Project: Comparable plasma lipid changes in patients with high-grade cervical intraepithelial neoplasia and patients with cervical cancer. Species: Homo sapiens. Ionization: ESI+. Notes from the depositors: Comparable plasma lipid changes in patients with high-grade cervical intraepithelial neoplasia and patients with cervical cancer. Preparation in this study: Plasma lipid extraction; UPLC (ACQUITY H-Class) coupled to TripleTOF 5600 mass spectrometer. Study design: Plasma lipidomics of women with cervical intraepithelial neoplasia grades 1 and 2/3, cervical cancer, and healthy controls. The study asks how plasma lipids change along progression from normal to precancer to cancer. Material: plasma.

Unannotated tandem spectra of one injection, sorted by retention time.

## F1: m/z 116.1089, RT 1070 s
72.0807 4
72.0855 4
74.0979 100

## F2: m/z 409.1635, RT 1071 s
244.9580 8
268.9983 13
293.1129 8
348.8904 8
351.1637 21
351.1769 21
409.1628 87
409.1685 100

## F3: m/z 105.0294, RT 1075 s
59.9320 3
61.0043 3
62.9833 3
62.9878 3
77.0360 3
105.0267 100
105.0325 77

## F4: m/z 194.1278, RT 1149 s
58.0684 16
82.0285 16
105.0336 16
110.0694 16
129.0681 16
134.9672 16
135.0394 33
135.0444 51
135.0493 33
149.9297 16
152.0426 16
152.0617 16
152.0739 16
152.0844 16
153.0163 16
175.9781 16
177.1120 16
177.1572 16
194.1300 100

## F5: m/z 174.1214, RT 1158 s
60.0806 5
67.0601 5
102.0919 5
116.0237 5
116.1059 5
132.0807 14
157.1332 9
158.0946 5
159.1088 9
174.1199 34
174.1236 100

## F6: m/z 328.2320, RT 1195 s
98.9838 50
135.0773 50
176.0044 50
252.0044 50
252.0111 75
279.2246 75
283.1671 50
286.1707 50
311.2586 100
